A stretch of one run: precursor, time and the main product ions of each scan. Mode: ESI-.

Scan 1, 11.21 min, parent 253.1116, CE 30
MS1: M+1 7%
54.048 <7>
90.931 <7>
96.959 <142>
165.195 <8>
171.018 <8>
184.902 <7>
209.154 <10>
210.124 <9>
253.112 <999>

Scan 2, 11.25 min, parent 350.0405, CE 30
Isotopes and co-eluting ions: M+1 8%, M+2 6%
61.987 <999>
71.012 <48>
116.927 <82>
191.067 <90>
248.293 <20>

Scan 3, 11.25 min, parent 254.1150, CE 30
79.956 <32>
96.959 <857>
209.066 <31>
254.115 <999>

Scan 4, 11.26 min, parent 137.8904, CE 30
65.997 <57>
66.033 <22>
67.028 <23>
93.033 <761>
94.028 <185>
94.036 <102>
95.023 <60>
99.924 <59>
109.003 <372>
110.023 <21>
111.007 <29>
111.018 <22>
123.031 <55>
137.890 <999>

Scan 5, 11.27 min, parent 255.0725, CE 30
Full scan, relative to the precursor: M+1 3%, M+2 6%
52.896 <222>
96.958 <999>
98.031 <212>
98.954 <673>
124.854 <233>
197.020 <247>
209.067 <445>
227.284 <266>

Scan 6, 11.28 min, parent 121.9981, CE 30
61.987 <185>
65.997 <108>
66.033 <58>
67.028 <22>
76.968 <23>
79.029 <26>
94.028 <999>
94.979 <182>
95.012 <173>
95.032 <28>
121.998 <95>

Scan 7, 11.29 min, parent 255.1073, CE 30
64.983 <25>
94.979 <61>
96.958 <194>
98.954 <61>
209.066 <153>
252.830 <33>
255.107 <999>

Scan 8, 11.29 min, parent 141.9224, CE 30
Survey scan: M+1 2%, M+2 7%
99.924 <999>
100.924 <74>
109.932 <74>
141.922 <114>

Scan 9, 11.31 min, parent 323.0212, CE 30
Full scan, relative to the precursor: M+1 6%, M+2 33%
58.866 <372>
70.385 <342>
71.575 <317>
85.836 <417>
113.448 <416>
128.375 <438>
136.709 <429>
154.946 <999>
163.006 <407>
167.015 <485>
217.282 <438>

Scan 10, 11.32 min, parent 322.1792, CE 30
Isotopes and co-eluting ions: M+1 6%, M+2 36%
121.028 <544>
154.946 <868>
163.147 <412>
253.112 <999>
276.239 <467>

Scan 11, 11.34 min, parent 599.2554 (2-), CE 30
85.028 <383>
101.023 <264>
113.023 <999>
223.101 <167>
431.165 <182>
489.226 <166>
489.728 <180>
540.205 <466>
590.248 <209>
699.305 <288>
755.280 <177>
861.358 <320>
961.453 <274>
979.460 <216>

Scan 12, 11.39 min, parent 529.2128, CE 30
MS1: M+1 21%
96.958 <26>
223.100 <39>
253.112 <999>
254.114 <78>

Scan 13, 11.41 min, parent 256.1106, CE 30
81.951 <23>
96.959 <122>
98.954 <775>
116.926 <56>
124.969 <25>
256.111 <999>

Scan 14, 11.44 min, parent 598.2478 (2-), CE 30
85.028 <267>
113.023 <577>
203.143 <193>
235.100 <310>
247.134 <243>
479.212 <170>
501.207 <210>
589.242 <999>
589.743 <501>
590.242 <194>
931.349 <202>
959.424 <171>
977.448 <272>
978.456 <156>

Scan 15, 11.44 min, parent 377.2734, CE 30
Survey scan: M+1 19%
62.683 <835>
64.704 <696>
92.671 <999>
92.676 <822>
150.134 <804>
169.590 <828>
255.718 <939>
352.452 <856>

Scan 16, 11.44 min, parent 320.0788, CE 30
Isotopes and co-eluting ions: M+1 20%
61.987 <54>
96.958 <73>
235.101 <999>
235.125 <21>
236.104 <54>
253.112 <66>

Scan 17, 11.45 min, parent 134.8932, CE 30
92.024 <124>
99.924 <16>
107.035 <10>
134.893 <999>

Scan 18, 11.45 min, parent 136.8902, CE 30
65.997 <15>
80.963 <13>
92.049 <16>
93.033 <283>
93.044 <40>
94.028 <18>
99.924 <14>
109.003 <118>
136.890 <999>

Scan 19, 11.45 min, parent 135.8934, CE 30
66.008 <21>
80.964 <66>
92.024 <484>
92.049 <78>
93.027 <50>
93.033 <343>
99.924 <98>
108.044 <26>
109.003 <162>
117.916 <16>
135.893 <999>

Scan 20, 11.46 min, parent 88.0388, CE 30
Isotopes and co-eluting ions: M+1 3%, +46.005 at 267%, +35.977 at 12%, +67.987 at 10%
59.012 <90>
71.012 <61>
71.095 <7>
88.039 <999>

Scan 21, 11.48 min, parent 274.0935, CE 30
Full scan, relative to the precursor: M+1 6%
71.012 <44>
87.963 <32>
89.023 <999>
116.927 <792>
117.927 <491>
124.141 <32>
131.936 <35>
168.131 <32>
177.903 <59>
181.923 <35>
202.071 <52>
232.082 <53>
244.247 <34>
274.094 <754>

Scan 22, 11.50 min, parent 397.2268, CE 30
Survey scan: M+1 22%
61.987 <15>
94.979 <76>
371.815 <12>
397.226 <999>

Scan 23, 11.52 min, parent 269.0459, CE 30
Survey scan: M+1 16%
59.012 <5>
269.046 <999>

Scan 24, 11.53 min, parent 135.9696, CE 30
65.013 <22>
65.997 <48>
80.964 <88>
92.024 <418>
92.049 <48>
93.033 <517>
93.044 <68>
94.028 <19>
99.924 <107>
105.959 <17>
108.044 <38>
109.003 <259>
120.894 <12>
135.970 <999>

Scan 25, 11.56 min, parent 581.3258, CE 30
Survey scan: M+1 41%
50.523 <13>
64.593 <33>
92.673 <40>
102.198 <16>
143.617 <15>
158.542 <16>
163.856 <15>
235.102 <19>
581.326 <999>

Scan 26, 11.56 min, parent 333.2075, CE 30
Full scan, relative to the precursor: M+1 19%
61.986 <45>
113.096 <72>
154.946 <934>
172.956 <256>
175.112 <95>
189.128 <613>
197.961 <48>
235.135 <86>
271.207 <999>
272.210 <95>
287.045 <97>
306.151 <45>
315.199 <163>
333.205 <151>

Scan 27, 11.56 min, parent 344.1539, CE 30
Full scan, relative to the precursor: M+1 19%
84.066 <14>
124.006 <18>
157.086 <15>
344.154 <999>

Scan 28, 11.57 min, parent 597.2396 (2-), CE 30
85.027 <374>
95.012 <118>
96.958 <171>
101.023 <138>
113.023 <898>
123.080 <189>
141.090 <115>
219.138 <112>
235.101 <999>
671.278 <171>
833.323 <708>
834.335 <340>
931.347 <520>
1009.397 <320>

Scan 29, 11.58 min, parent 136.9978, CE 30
65.997 <79>
80.963 <45>
92.049 <36>
93.033 <999>
93.044 <141>
94.028 <85>
99.924 <97>
109.003 <503>

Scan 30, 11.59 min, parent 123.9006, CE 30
66.033 <114>
68.996 <23>
78.033 <25>
80.049 <74>
81.033 <20>
82.028 <60>
94.028 <999>
95.012 <120>
95.024 <21>
95.032 <28>
96.044 <212>
122.023 <69>
123.901 <867>

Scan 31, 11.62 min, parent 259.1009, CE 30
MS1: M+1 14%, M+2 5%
96.959 <999>
259.101 <161>

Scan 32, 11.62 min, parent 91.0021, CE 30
52.006 <999>

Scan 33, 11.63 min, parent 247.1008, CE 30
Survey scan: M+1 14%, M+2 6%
96.959 <999>
247.101 <223>

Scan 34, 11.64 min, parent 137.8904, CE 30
65.997 <26>
93.033 <607>
93.044 <86>
94.028 <133>
94.036 <52>
95.023 <72>
99.924 <75>
108.020 <23>
109.003 <328>
110.006 <22>
110.023 <25>
111.018 <48>
123.031 <24>
137.890 <999>

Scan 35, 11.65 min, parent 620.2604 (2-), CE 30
96.958 <79>
113.023 <142>
131.285 <49>
471.216 <54>
480.221 <52>
581.246 <167>
581.744 <123>
961.445 <88>
962.454 <52>
1137.522 <49>
1138.510 <54>
1181.507 <999>
1182.512 <631>
1183.511 <145>

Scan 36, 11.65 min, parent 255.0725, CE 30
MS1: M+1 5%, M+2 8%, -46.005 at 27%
219.844 <999>
233.946 <453>

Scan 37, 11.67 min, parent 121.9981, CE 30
61.987 <161>
65.997 <108>
66.033 <53>
94.028 <999>
94.979 <21>
95.012 <201>
95.024 <27>
95.032 <28>
121.998 <78>

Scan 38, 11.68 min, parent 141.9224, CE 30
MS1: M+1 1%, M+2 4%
99.924 <999>
100.924 <79>
109.932 <71>
141.922 <115>

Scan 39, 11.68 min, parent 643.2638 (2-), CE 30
92.673 <63>
113.023 <152>
471.214 <110>
581.248 <295>
581.744 <164>
822.392 <46>
961.452 <51>
962.460 <45>
1067.188 <48>
1181.506 <999>
1182.508 <743>
1183.517 <122>
1241.529 <402>
1242.517 <215>

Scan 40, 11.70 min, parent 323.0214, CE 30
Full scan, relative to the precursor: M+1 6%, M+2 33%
77.540 <843>
80.667 <819>
93.654 <934>
110.590 <775>
130.914 <866>
131.300 <732>
140.905 <958>
154.946 <999>

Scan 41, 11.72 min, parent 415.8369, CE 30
61.987 <999>
115.013 <72>

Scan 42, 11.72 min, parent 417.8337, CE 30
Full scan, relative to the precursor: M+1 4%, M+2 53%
61.987 <999>
115.013 <81>
374.187 <43>

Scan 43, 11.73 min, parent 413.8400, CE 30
61.987 <999>
115.014 <80>

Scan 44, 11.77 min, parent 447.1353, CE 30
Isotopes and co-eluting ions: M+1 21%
53.977 <6>
78.957 <8>
101.947 <6>
109.069 <7>
127.951 <6>
168.988 <14>
269.035 <113>
270.035 <8>
287.048 <6>
330.981 <34>
397.732 <6>
447.135 <999>

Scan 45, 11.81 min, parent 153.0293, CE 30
82.028 <71>
98.023 <39>
108.044 <90>
109.028 <391>
109.039 <92>
110.023 <28>
110.059 <25>
120.895 <999>
121.895 <96>
122.036 <125>
123.044 <98>
124.039 <75>
126.018 <306>
153.029 <93>

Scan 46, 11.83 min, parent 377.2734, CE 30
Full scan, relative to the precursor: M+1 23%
64.735 <590>
95.823 <714>
112.135 <635>
116.927 <999>
123.367 <693>
124.748 <684>
126.644 <698>
136.831 <700>
238.566 <785>

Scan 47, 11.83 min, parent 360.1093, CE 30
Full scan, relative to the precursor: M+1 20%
61.987 <999>
226.987 <118>
269.034 <28>

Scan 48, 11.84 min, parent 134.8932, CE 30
92.024 <52>
99.924 <14>
134.893 <999>

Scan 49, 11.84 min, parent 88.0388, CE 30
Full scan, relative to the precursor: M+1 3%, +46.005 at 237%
59.012 <78>
60.987 <5>
71.012 <60>
88.039 <999>

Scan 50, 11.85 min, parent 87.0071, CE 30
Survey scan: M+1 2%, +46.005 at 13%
59.012 <56>
83.961 <23>
87.007 <999>

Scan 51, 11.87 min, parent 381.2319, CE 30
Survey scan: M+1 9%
61.986 <20>
79.955 <13>
93.131 <9>
94.979 <52>
98.102 <12>
381.232 <999>

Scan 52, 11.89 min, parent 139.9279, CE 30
68.012 <63>
92.013 <21>
96.007 <24>
96.044 <101>
97.930 <999>
98.023 <116>
99.924 <127>
107.938 <75>
111.007 <51>
111.018 <21>
112.039 <27>
139.928 <63>

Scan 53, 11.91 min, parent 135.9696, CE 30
65.013 <18>
65.997 <70>
80.963 <71>
92.024 <453>
92.049 <78>
93.033 <588>
99.924 <129>
100.924 <27>
108.044 <32>
109.003 <347>
135.970 <999>

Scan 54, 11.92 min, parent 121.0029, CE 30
61.987 <612>
65.997 <600>
66.033 <39>
86.091 <32>
94.028 <999>
104.933 <32>
121.003 <193>

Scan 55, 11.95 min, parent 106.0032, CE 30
59.012 <341>
68.882 <140>
72.991 <999>
75.007 <588>

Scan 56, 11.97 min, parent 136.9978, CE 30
65.997 <61>
93.033 <999>
93.044 <135>
94.028 <80>
99.924 <94>
109.003 <648>

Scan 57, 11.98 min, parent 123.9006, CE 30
66.033 <145>
68.997 <33>
78.033 <66>
80.049 <92>
81.032 <22>
82.028 <36>
94.028 <999>
94.979 <22>
95.012 <114>
96.044 <231>
106.028 <24>
122.023 <52>
123.901 <894>

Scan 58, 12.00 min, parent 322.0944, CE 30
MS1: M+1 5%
61.986 <79>
96.959 <51>
237.092 <29>
237.116 <999>
238.119 <74>

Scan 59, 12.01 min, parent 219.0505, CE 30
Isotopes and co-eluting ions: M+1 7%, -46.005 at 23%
60.058 <125>
86.919 <130>
88.039 <999>
99.963 <131>
112.984 <612>
115.919 <189>
146.081 <232>
152.146 <132>
172.956 <274>
175.112 <195>

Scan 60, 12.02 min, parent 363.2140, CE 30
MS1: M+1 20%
61.987 <999>
158.977 <21>
226.986 <57>

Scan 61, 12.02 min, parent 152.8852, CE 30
66.033 <33>
82.028 <30>
98.023 <76>
108.044 <110>
109.028 <430>
109.039 <82>
119.898 <155>
120.895 <999>
121.895 <95>
123.043 <103>
124.039 <63>
125.045 <41>
126.018 <346>
152.886 <292>

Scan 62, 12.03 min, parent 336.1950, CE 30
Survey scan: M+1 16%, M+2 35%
61.987 <999>
85.901 <424>
162.196 <513>
177.991 <514>

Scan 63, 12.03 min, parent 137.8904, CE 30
65.997 <64>
93.033 <449>
94.028 <98>
94.036 <64>
95.023 <25>
99.924 <86>
109.003 <363>
110.023 <20>
123.031 <26>
137.890 <999>

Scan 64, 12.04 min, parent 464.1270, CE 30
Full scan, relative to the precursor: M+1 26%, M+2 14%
61.987 <999>
419.051 <23>

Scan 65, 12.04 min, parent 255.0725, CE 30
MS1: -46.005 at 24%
71.001 <262>
81.999 <326>
166.204 <313>
219.844 <999>
236.756 <379>
241.201 <304>

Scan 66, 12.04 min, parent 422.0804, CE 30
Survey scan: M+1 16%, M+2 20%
61.987 <999>

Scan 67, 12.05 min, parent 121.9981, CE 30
61.987 <203>
65.997 <168>
66.033 <67>
93.033 <23>
94.028 <999>
94.979 <40>
95.012 <229>
121.998 <90>

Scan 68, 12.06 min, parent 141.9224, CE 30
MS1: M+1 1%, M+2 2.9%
99.924 <999>
100.924 <80>
109.933 <119>
141.923 <117>

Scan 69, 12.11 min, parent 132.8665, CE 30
71.012 <48>
72.991 <38>
90.008 <49>
107.035 <31>
115.002 <72>
115.919 <999>
116.920 <77>
132.867 <344>

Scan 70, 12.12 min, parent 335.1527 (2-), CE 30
78.957 <219>
79.561 <105>
92.860 <121>
102.448 <110>
127.108 <112>
130.971 <119>
154.946 <179>
171.418 <106>
205.159 <584>
232.068 <144>
269.585 <123>
291.990 <159>
335.153 <999>
344.051 <136>

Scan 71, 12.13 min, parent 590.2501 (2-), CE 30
85.028 <436>
101.023 <295>
113.023 <886>
471.216 <300>
493.209 <205>
581.245 <999>
581.747 <629>
582.245 <171>
781.385 <753>
782.393 <300>
943.436 <297>
944.434 <203>
961.449 <522>
962.453 <374>

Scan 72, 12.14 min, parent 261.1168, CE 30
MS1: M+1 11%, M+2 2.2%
96.959 <999>
261.117 <244>

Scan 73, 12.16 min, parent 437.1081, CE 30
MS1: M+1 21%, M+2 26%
61.987 <999>
152.995 <225>
194.106 <125>
196.038 <160>
246.150 <141>
269.034 <559>
385.860 <137>

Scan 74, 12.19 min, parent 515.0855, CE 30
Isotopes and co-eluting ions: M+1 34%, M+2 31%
61.986 <34>
329.000 <23>
347.012 <999>
348.012 <130>
461.098 <128>
462.099 <30>

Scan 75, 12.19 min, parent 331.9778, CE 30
53.928 <25>
154.946 <288>
331.978 <999>

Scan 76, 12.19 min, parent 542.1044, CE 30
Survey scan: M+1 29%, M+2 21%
61.987 <999>
255.233 <218>
256.236 <337>
257.239 <51>

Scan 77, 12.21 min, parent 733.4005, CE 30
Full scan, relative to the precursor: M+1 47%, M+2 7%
106.115 <90>
218.077 <85>
257.090 <127>
397.282 <117>
569.332 <288>
581.334 <105>
599.338 <739>
611.344 <440>
629.352 <999>
641.350 <150>
659.362 <606>
689.383 <141>
703.394 <307>
733.405 <139>

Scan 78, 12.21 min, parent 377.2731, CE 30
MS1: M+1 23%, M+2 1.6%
50.392 <607>
58.966 <686>
64.783 <861>
67.499 <897>
70.488 <820>
95.409 <733>
108.032 <959>
113.196 <817>
123.206 <847>
189.436 <999>
251.126 <831>

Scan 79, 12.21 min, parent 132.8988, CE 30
71.012 <37>
72.991 <17>
87.044 <19>
90.008 <45>
107.035 <51>
115.002 <57>
115.919 <753>
116.920 <71>
132.899 <999>

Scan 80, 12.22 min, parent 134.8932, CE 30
92.024 <40>
99.924 <13>
134.893 <999>

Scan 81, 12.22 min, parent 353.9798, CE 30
61.987 <29>
87.999 <185>
94.057 <15>
137.995 <67>
142.937 <14>
267.277 <16>
308.904 <22>
353.980 <999>

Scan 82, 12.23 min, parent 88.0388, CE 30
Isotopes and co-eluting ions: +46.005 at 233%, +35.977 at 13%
59.012 <56>
71.012 <42>
88.039 <999>

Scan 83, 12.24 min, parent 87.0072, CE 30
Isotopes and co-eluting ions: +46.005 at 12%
54.033 <25>
59.012 <58>
59.983 <28>
62.071 <24>
87.007 <999>

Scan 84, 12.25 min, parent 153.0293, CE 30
82.028 <81>
98.023 <35>
108.044 <152>
109.028 <376>
109.039 <77>
109.064 <29>
110.059 <28>
111.018 <26>
120.895 <999>
121.895 <103>
123.044 <114>
124.039 <85>
126.018 <397>
153.029 <125>

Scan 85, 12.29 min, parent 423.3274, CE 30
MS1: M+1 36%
61.987 <757>
94.978 <16>
96.958 <22>
205.159 <263>
423.328 <999>

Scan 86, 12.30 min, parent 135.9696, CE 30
65.013 <18>
65.997 <25>
80.964 <95>
92.024 <340>
92.049 <47>
93.033 <441>
99.924 <137>
100.924 <25>
105.959 <26>
108.044 <17>
109.003 <363>
135.970 <999>

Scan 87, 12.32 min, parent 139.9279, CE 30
68.013 <44>
68.996 <26>
69.033 <21>
92.013 <23>
96.008 <50>
96.044 <119>
97.930 <999>
98.023 <142>
99.925 <95>
107.938 <87>
111.008 <47>
112.039 <27>
139.928 <127>

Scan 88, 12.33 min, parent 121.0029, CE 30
61.987 <491>
65.997 <642>
66.033 <28>
70.028 <39>
79.028 <32>
93.033 <54>
93.044 <31>
94.028 <999>
105.856 <27>
121.004 <252>

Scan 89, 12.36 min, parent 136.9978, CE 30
65.997 <113>
93.033 <999>
93.044 <130>
94.028 <101>
99.924 <149>
109.003 <886>

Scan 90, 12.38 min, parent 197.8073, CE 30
61.987 <48>
72.007 <378>
125.015 <272>
130.991 <81>
134.865 <61>
137.015 <147>
151.060 <219>
154.086 <73>
160.841 <246>
162.055 <131>
162.838 <634>
181.005 <999>
182.021 <47>
197.807 <931>

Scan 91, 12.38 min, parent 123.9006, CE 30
66.033 <142>
67.028 <20>
68.996 <64>
78.033 <36>
80.049 <37>
81.033 <22>
82.028 <98>
94.028 <999>
95.012 <101>
95.032 <36>
96.044 <189>
122.023 <35>
123.901 <853>

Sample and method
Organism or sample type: Mus musculus
Instrument: Thermo Q Exactive Orbitrap
Sample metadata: time: day 21 after surgery; treatment: unilateral ischemia-reperfusion (UIR); material: kidney; strain: C57BL/6; method: negative mode; chromatography: Reversed phase; ACQUITY UPLC® HSS T3 column
Study: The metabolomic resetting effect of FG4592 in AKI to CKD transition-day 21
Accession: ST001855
